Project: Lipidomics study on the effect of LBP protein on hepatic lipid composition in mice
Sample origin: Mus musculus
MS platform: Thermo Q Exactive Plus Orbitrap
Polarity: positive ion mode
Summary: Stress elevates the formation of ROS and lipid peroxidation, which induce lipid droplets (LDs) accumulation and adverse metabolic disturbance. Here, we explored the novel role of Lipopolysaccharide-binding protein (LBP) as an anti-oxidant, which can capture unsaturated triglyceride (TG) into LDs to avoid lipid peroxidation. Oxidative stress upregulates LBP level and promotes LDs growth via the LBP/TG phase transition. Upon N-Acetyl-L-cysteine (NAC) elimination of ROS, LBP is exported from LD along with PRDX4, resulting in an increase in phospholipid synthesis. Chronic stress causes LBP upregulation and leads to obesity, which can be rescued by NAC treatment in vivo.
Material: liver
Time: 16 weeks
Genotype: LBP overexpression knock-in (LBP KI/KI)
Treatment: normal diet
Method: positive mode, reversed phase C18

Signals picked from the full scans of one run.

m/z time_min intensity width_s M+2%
298.247 8.18 1.8e5 455 -
711.544 8.18 1.8e5 7 -
325.239 8.18 1.5e5 456 -
502.376 8.18 1.4e5 50 -
687.205 8.18 1.3e5 208 -
964.530 8.18 1.3e5 10 -
239.201 8.18 1.2e5 73 -
209.155 8.18 1.2e5 135 -
263.165 8.18 1.1e5 69 -
285.171 8.18 1.1e5 65 -
467.375 8.18 1.1e5 61 -
225.113 8.18 9.8e4 328 -
896.543 8.21 1.0e6 7 -
201.640 8.21 4.6e5 7 -
815.545 8.21 3.7e5 4 -
504.391 8.21 2.3e5 53 -
201.891 8.21 2.2e5 6 -
784.566 8.21 2.1e5 6 -
887.515 8.21 1.8e5 8 -
886.508 8.21 1.6e5 7 -
913.531 8.21 1.3e5 6 -
841.511 8.21 1.3e5 8 -
267.233 8.21 1.2e5 213 -
383.318 8.21 1.1e5 57 -
302.197 8.21 1.1e5 12 -
297.171 8.21 9.3e4 51 -
327.290 8.21 8.9e4 18 -
221.118 8.21 8.7e4 68 -
242.122 8.21 8.1e4 25 -
870.526 8.23 1.6e6 6 -
818.512 8.23 1.4e6 6 21
818.572 8.23 1.3e6 8 16
864.511 8.23 2.9e5 7 -
860.498 8.23 2.7e5 6 38
840.554 8.23 2.6e5 8 -
922.488 8.23 2.3e5 6 -
839.607 8.23 2.3e5 7 -
932.497 8.23 2.3e5 6 -
688.495 8.23 2.1e5 7 -
938.514 8.23 2.0e5 6 -
362.292 8.23 1.9e5 354 -
888.516 8.23 1.7e5 6 -
243.124 8.23 1.5e5 417 -
612.559 8.23 1.5e5 69 -
371.281 8.23 1.4e5 108 -
209.118 8.23 1.2e5 48 -
323.186 8.23 9.4e4 39 -
340.285 8.23 8.1e4 79 -
260.150 8.23 7.9e4 99 -
432.282 8.23 7.7e4 42 -
424.365 8.23 7.6e4 35 -
234.135 8.23 7.3e4 18 -
832.588 8.25 5.9e5 7 -
301.544 8.25 2.3e5 15 -
257.139 8.25 1.6e5 86 -
312.226 8.25 1.3e5 329 -
299.186 8.25 1.3e5 32 -
329.006 8.25 1.2e5 140 -
295.192 8.25 9.7e4 197 -
439.344 8.25 9.0e4 24 -
572.491 8.25 7.6e4 51 -
902.820 8.27 1.3e6 8 -
760.490 8.27 1.3e6 6 -
902.579 8.27 1.3e6 8 -
852.804 8.27 8.8e5 6 -
625.522 8.27 8.3e5 7 -
907.534 8.27 7.1e5 8 -
904.833 8.27 6.6e5 8 -
782.475 8.27 5.1e5 6 -
880.836 8.27 4.8e5 7 -
824.774 8.27 4.4e5 4 -
496.342 8.27 2.9e5 6 -
886.554 8.27 2.5e5 8 -
879.745 8.27 1.8e5 4 -
237.186 8.27 1.6e5 112 -
513.845 8.27 9.2e4 29 -
762.510 8.30 1.1e6 7 -
929.518 8.30 1.9e5 11 -
512.506 8.30 1.0e5 22 -
307.228 8.30 8.4e4 27 -
253.253 8.30 8.3e4 22 -
388.307 8.30 8.1e4 40 -
366.866 8.30 7.4e4 38 -
857.760 8.32 9.9e4 37 -
283.155 8.32 7.8e4 19 -
764.549 8.34 1.7e6 7 -
575.506 8.34 1.5e6 7 -
861.552 8.34 1.2e6 7 14
769.502 8.34 1.0e6 7 -
905.516 8.34 8.0e5 6 -
747.520 8.34 4.7e5 7 -
791.484 8.34 3.9e5 6 -
899.500 8.34 3.1e5 6 -
906.609 8.34 2.8e5 7 -
810.581 8.34 2.1e5 15 -
973.504 8.34 1.6e5 6 -
573.903 8.34 8.8e4 39 -
329.325 8.34 8.1e4 20 -
718.542 8.37 8.7e5 7 -
291.197 8.37 2.2e5 458 -
